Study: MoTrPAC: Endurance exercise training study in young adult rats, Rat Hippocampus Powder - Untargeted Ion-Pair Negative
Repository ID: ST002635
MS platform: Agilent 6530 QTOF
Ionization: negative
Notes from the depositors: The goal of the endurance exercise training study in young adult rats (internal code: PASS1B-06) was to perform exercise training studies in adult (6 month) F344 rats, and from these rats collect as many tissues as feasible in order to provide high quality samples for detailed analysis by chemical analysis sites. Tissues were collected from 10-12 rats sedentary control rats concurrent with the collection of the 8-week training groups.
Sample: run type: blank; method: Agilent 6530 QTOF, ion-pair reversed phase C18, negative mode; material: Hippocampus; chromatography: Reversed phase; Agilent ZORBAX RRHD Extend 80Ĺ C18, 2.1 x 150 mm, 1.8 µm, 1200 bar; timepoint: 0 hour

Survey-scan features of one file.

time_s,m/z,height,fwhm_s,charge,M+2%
257,884.826,6.0e2,7,-,-
257,1039.929,5.4e2,8,-,-
258,650.930,1.2e3,18,-,-
258,756.946,9.8e2,24,-,-
258,734.913,9.4e2,17,-,-
258,634.879,8.5e2,4,-,-
258,663.859,7.5e2,12,-,-
258,365.919,6.9e2,16,-,-
259,518.952,7.9e2,6,-,-
260,558.965,1.3e3,31,-,-
260,381.008,1.2e3,45,-,-
260,834.843,9.4e2,8,-,-
260,631.954,8.4e2,65,-,-
260,751.939,6.9e2,5,-,-
260,517.966,6.4e2,6,-,-
261,692.917,8.9e2,13,-,-
261,652.919,8.4e2,8,-,-
261,675.949,7.3e2,18,-,-
261,694.904,7.1e2,9,-,-
261,631.874,6.1e2,11,-,-
262,634.939,9.1e2,6,-,-
262,635.939,8.6e2,10,-,-
262,629.877,5.9e2,11,-,-
262,676.950,5.8e2,12,-,-
263,422.997,1.0e3,30,-,-
263,689.908,9.6e2,11,-,-
263,694.922,9.3e2,22,-,-
263,765.828,9.0e2,6,-,-
263,966.002,8.4e2,24,-,-
263,117.930,6.4e2,10,-,-
263,832.931,5.7e2,4,-,-
264,749.930,1.1e3,24,-,-
264,236.971,8.9e2,21,-,-
264,715.888,8.1e2,6,-,-
264,673.942,8.1e2,8,-,-
264,749.861,7.3e2,22,-,-
264,709.873,7.2e2,20,-,-
264,727.896,7.0e2,5,-,-
264,731.894,6.9e2,12,-,-
264,868.863,6.8e2,10,-,-
264,704.974,6.4e2,6,-,-
264,685.813,5.9e2,7,-,-
264,160.938,5.4e2,6,-,-
265,587.937,9.4e2,55,-,-
265,714.955,7.5e2,22,-,-
265,578.939,6.2e2,16,-,-
266,729.898,9.9e2,62,-,-
266,655.970,8.7e2,10,-,-
266,847.866,8.1e2,14,-,-
266,774.921,8.1e2,22,-,-
266,618.933,7.0e2,6,-,-
266,929.862,6.6e2,14,-,-
266,660.924,6.0e2,9,-,-
267,687.910,1.3e3,105,-,-
267,700.924,8.1e2,12,-,-
267,907.854,6.9e2,13,-,-
267,811.827,6.7e2,9,-,-
267,581.857,6.3e2,8,-,-
268,557.974,8.6e2,5,-,-
268,609.917,7.3e2,17,-,-
268,747.868,6.6e2,13,-,-
268,774.911,6.3e2,10,-,-
269,772.912,1.0e3,15,-,-
269,669.932,9.8e2,13,-,-
269,688.808,7.4e2,10,-,-
269,660.865,6.7e2,8,-,-
269,829.855,6.6e2,4,-,-
270,531.918,1.4e3,20,-,-
270,667.848,7.7e2,9,-,-
270,545.015,7.2e2,10,-,-
270,856.915,6.8e2,5,-,-
271,665.853,8.1e2,7,-,-
271,788.810,7.8e2,11,-,-
271,991.810,6.3e2,8,-,-
273,763.825,7.5e2,6,-,-
273,858.917,6.6e2,6,-,-
274,656.948,1.1e3,43,-,-
274,692.917,8.3e2,15,-,-
274,982.997,7.9e2,18,-,-
274,790.877,7.6e2,12,-,-
274,612.920,7.5e2,6,-,-
274,573.969,7.1e2,8,-,-
274,632.878,6.9e2,9,-,-
274,730.825,6.8e2,11,-,-
274,805.880,6.5e2,5,-,-
274,849.911,5.7e2,13,-,-
275,690.914,1.3e3,17,-,-
275,905.845,8.4e2,19,-,-
275,608.913,8.1e2,18,-,-
275,792.915,7.4e2,9,-,-
275,748.862,7.4e2,6,-,-
275,738.943,7.3e2,8,-,-
275,662.924,6.3e2,6,-,-
276,102.976,1.3e3,10,-,-
276,707.872,9.8e2,18,-,-
276,628.875,9.3e2,9,-,-
276,653.914,9.0e2,28,-,-
276,887.893,7.5e2,9,-,-
277,613.917,9.9e2,23,-,-
277,616.915,9.3e2,4,-,-
277,744.925,8.7e2,30,-,-
277,711.931,8.4e2,9,-,-
277,614.919,8.3e2,11,-,-
277,889.801,6.5e2,6,-,-
277,525.898,5.7e2,10,-,-
278,429.949,1.4e3,62,-,-
278,538.998,1.3e3,46,-,-
278,1080.942,7.7e2,14,-,-
278,829.875,5.6e2,11,-,-
278,618.915,5.6e2,10,-,-
279,610.910,1.0e3,40,-,-
279,668.936,8.6e2,6,-,-
279,771.907,8.5e2,20,-,-
279,856.926,7.6e2,12,-,-
279,663.862,6.2e2,10,-,-
280,623.884,1.1e3,26,-,-
280,750.924,7.9e2,11,-,-
280,708.878,7.6e2,11,-,-
280,732.820,7.5e2,8,-,-
280,700.931,6.1e2,7,-,-
280,578.925,6.1e2,11,-,-
280,960.794,6.0e2,8,-,-
280,913.876,5.5e2,11,-,-
281,593.953,1.1e3,52,-,-
281,600.955,8.0e2,10,-,-
281,365.919,7.9e2,4,-,-
281,656.842,7.0e2,8,-,-
281,740.941,6.9e2,7,-,-
282,592.939,9.3e2,14,-,-
283,811.898,9.4e2,19,-,-
283,747.862,8.6e2,8,-,-
283,621.002,7.4e2,24,-,-
283,640.968,7.4e2,9,-,-
283,767.827,7.1e2,5,-,-
283,647.877,7.1e2,9,-,-
283,703.873,6.1e2,10,-,-
284,761.816,6.0e2,8,-,-
285,650.925,1.0e3,5,-,-
285,720.974,8.4e2,21,-,-
286,632.955,1.0e3,45,-,-
286,587.937,9.1e2,43,-,-
286,698.936,7.1e2,19,-,-
287,299.006,1.5e3,9,-,-
287,201.958,1.5e3,37,-,-
287,576.936,1.2e3,45,-,-
287,751.937,7.8e2,17,-,-
287,695.924,7.7e2,8,-,-
287,708.889,7.0e2,12,-,-
287,793.919,6.9e2,6,-,-
287,554.971,6.9e2,6,-,-
287,722.885,6.2e2,9,-,-
288,665.858,8.4e2,46,-,-
288,545.015,6.3e2,6,-,-
289,572.836,5.8e2,15,-,-
289,671.866,5.4e2,10,-,-
290,732.930,1.3e3,36,1,-
290,652.928,1.2e3,15,-,-
290,707.881,1.2e3,19,-,-
290,456.996,1.1e3,80,-,-
290,787.887,7.7e2,17,-,-
290,718.916,6.6e2,9,-,-
290,878.808,6.2e2,9,-,-
290,885.880,6.1e2,9,-,-
291,705.886,1.1e3,32,-,-
291,525.902,8.4e2,13,-,-
291,1122.958,7.1e2,6,-,-
291,745.857,5.6e2,8,-,-
292,667.851,9.7e2,18,-,-
292,592.939,8.9e2,12,-,-
292,710.870,7.1e2,8,-,-
293,767.816,7.6e2,12,-,-
293,572.929,6.8e2,10,-,-
294,749.858,9.7e2,13,-,-
294,660.930,5.7e2,8,-,-
295,680.959,9.7e2,48,-,-
295,774.920,8.5e2,11,-,-
295,476.965,7.4e2,15,-,-
295,492.943,7.2e2,6,-,-
295,989.829,6.3e2,7,-,-
295,702.922,6.0e2,7,-,-
296,629.927,9.4e2,12,-,-
296,646.836,6.6e2,8,-,-
296,869.812,5.4e2,7,-,-
297,717.940,6.7e2,8,-,-
297,668.937,5.7e2,6,-,-
298,749.926,7.6e2,31,-,-
298,578.928,7.5e2,7,-,-
298,672.867,6.9e2,20,-,-
298,612.914,6.7e2,19,-,-
299,689.909,7.9e2,10,-,-
299,851.911,7.4e2,14,-,-
299,747.853,6.8e2,11,-,-
299,720.869,6.8e2,13,-,-
300,650.926,1.0e3,31,-,-
300,144.923,8.6e2,11,-,-
300,718.901,7.9e2,7,-,-
300,455.992,6.8e2,9,-,-
300,860.852,6.6e2,6,-,-
300,775.924,6.5e2,6,-,-
300,780.936,5.9e2,10,-,-
